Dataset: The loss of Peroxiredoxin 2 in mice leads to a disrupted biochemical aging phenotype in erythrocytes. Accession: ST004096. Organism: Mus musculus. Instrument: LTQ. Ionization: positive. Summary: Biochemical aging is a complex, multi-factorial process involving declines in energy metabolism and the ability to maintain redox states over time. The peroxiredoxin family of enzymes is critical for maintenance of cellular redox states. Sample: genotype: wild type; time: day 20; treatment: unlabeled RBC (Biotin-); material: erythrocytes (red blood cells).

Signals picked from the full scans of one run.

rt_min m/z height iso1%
5.86 443.3 1.2e4 -
5.86 253.2 1.2e4 -
5.86 670.4 1.2e4 62
5.86 457.4 1.1e4 -
5.86 844.3 1.1e4 -
5.86 560.6 1.1e4 -
5.86 296.1 9.5e3 -
5.86 891.4 8.5e3 -
5.86 143.1 8.4e3 -
5.86 530.2 8.3e3 -
5.86 663.6 7.9e3 -
5.86 915.2 7.7e3 -
5.86 462.2 7.4e3 -
5.86 420.2 5.3e4 -
5.86 510.3 3.7e4 31
5.86 362.2 2.7e4 -
5.86 706.2 2.5e4 -
5.86 899.7 2.3e4 -
5.86 795.5 2.1e4 -
5.86 901.3 2.0e4 68
5.86 822.6 1.8e4 -
5.86 626.0 1.6e4 -
5.86 883.5 1.6e4 -
5.86 425.4 1.6e4 -
5.86 179.2 1.5e4 -
5.86 257.2 1.5e4 -
5.86 515.5 1.4e4 -
5.86 671.5 1.4e4 -
5.86 258.2 1.4e4 -
5.86 336.3 1.3e4 -
5.86 446.3 1.3e4 -
5.86 305.2 1.2e4 -
5.86 334.3 1.1e4 -
5.86 237.2 1.0e4 -
5.86 517.5 1.0e4 -
5.86 552.4 9.2e3 -
5.86 128.3 8.9e3 -
5.87 204.2 4.6e4 -
5.87 675.4 4.5e4 32
5.87 435.3 4.1e4 -
5.87 838.5 3.8e4 -
5.87 579.6 3.6e4 -
5.87 477.9 3.3e4 -
5.87 387.3 3.1e4 -
5.87 867.4 3.0e4 -
5.87 466.2 2.8e4 -
5.87 861.5 2.5e4 -
5.87 434.3 2.1e4 -
5.87 344.2 2.0e4 -
5.87 707.1 1.9e4 -
5.87 558.0 1.8e4 -
5.87 437.2 1.8e4 -
5.87 859.6 1.7e4 -
5.87 251.2 1.6e4 -
5.87 683.1 1.4e4 -
5.87 886.5 1.3e4 -
5.87 660.0 1.0e4 -
5.87 264.2 1.0e4 -
5.87 460.4 7.8e3 -
5.87 141.2 6.9e3 -
5.88 897.2 3.9e4 -
5.88 557.4 3.4e4 59
5.88 148.3 2.2e4 -
5.88 679.5 2.0e4 -
5.88 697.5 1.9e4 -
5.88 842.6 1.7e4 -
5.88 756.5 1.6e4 -
5.88 625.2 1.6e4 -
5.88 318.2 1.6e4 -
5.88 444.2 1.5e4 -
5.88 620.4 1.4e4 -
5.88 291.3 1.3e4 -
5.88 221.1 1.1e4 -
5.88 928.9 1.0e4 -
5.88 790.5 5.1e4 60
5.88 770.5 3.7e4 -
5.88 172.3 2.3e4 -
5.88 929.7 1.8e4 -
5.88 133.1 1.8e4 -
5.88 875.3 1.2e4 -
5.88 582.4 1.1e4 -
5.88 538.1 1.0e4 -
5.88 277.2 9.0e3 -
5.88 480.1 8.3e3 -
5.88 968.0 6.3e3 -
5.89 180.2 5.9e4 -
5.89 404.4 4.5e4 -
5.89 830.8 4.4e4 -
5.89 503.4 4.1e4 46
5.89 807.1 3.7e4 -
5.89 513.5 3.2e4 30
5.89 535.5 3.0e4 -
5.89 817.8 2.6e4 -
5.89 184.2 2.5e4 -
5.89 624.4 2.4e4 -
5.89 905.0 1.9e4 41
5.89 856.0 1.8e4 -
5.89 772.6 1.8e4 -
5.89 244.2 1.8e4 -
5.89 520.4 1.7e4 46
5.89 600.3 1.5e4 -
5.89 479.0 1.2e4 -
5.89 626.4 1.2e4 -
5.89 261.3 1.1e4 -
5.89 885.3 1.1e4 -
5.89 684.1 1.0e4 -
5.89 137.2 9.8e3 -
5.89 678.5 9.6e3 -
5.89 892.2 9.2e3 -
5.89 540.2 7.6e3 -
5.90 405.4 5.9e4 -
5.90 409.0 5.4e4 -
5.90 491.5 4.8e4 -
5.90 805.8 4.3e4 -
5.90 624.0 4.1e4 -
5.90 818.6 4.0e4 68
5.90 436.1 3.7e4 -
5.90 195.0 2.9e4 -
5.90 464.1 2.8e4 -
5.90 410.1 2.7e4 -
5.90 492.4 2.6e4 -
5.90 852.1 2.5e4 -
5.90 421.3 2.3e4 -
5.90 758.6 2.2e4 -
5.90 912.2 1.7e4 56
5.90 644.7 1.7e4 -
5.90 890.2 1.6e4 -
5.90 688.6 1.4e4 -
5.90 215.2 1.4e4 -
5.90 561.8 1.4e4 -
5.90 605.7 1.3e4 -
5.90 524.3 1.1e4 -
5.90 613.7 9.9e3 -
5.91 520.0 5.2e4 15
5.91 777.8 3.3e4 56
5.91 926.6 2.9e4 -
5.91 490.5 2.5e4 -
5.91 337.0 2.5e4 -
5.91 403.4 2.4e4 -
5.91 773.7 2.2e4 -
5.91 793.7 2.1e4 -
5.91 526.5 1.4e4 -
5.91 911.9 1.2e4 82
5.91 881.4 9.2e3 -
5.91 142.2 8.8e3 -
5.91 205.1 5.1e4 -
5.91 824.7 3.9e4 -
5.91 858.5 3.1e4 -
5.91 771.6 2.3e4 -
5.91 400.4 2.1e4 -
5.91 463.5 2.1e4 -
5.91 310.4 2.0e4 -
5.91 823.6 1.9e4 -
5.91 381.4 1.6e4 -
5.91 476.2 1.5e4 -
5.91 899.3 1.5e4 -
5.91 920.6 1.4e4 -
5.91 428.2 1.4e4 -
5.91 315.2 1.4e4 -
5.91 104.2 1.3e4 -
5.91 826.9 1.1e4 -
5.91 222.2 1.1e4 -
5.91 319.6 1.1e4 -
5.91 956.6 9.8e3 -
5.91 486.3 9.5e3 -
5.91 748.6 8.6e3 -
5.91 461.4 8.5e3 -
5.91 709.2 7.8e3 -
5.91 746.5 6.2e3 -
5.92 776.4 2.8e4 -
5.92 429.4 2.2e4 -
5.92 672.5 2.1e4 -
5.92 433.4 1.9e4 -
5.92 611.2 1.5e4 36
5.92 469.4 1.4e4 -
5.92 242.2 1.4e4 -
5.92 459.4 1.3e4 -
5.92 536.0 1.3e4 -
5.92 481.2 1.2e4 -
5.92 192.1 1.2e4 -
5.92 477.2 1.2e4 -
5.92 705.6 1.1e4 -
5.92 492.0 9.7e3 -
5.92 757.1 9.6e3 -
5.92 214.1 8.9e3 -
5.92 775.5 7.4e3 -
5.92 115.2 6.0e3 -
5.93 896.7 3.6e4 -
5.93 371.3 2.7e4 -
5.93 610.0 2.3e4 -
5.93 876.4 2.3e4 82
5.93 212.1 1.9e4 -
5.93 313.2 1.7e4 -
5.93 302.1 1.5e4 -
5.93 957.7 1.2e4 57
5.93 852.5 1.2e4 -
5.93 260.2 1.1e4 -
5.93 233.3 1.1e4 -
5.93 191.2 8.9e3 -
5.93 637.5 8.2e3 -
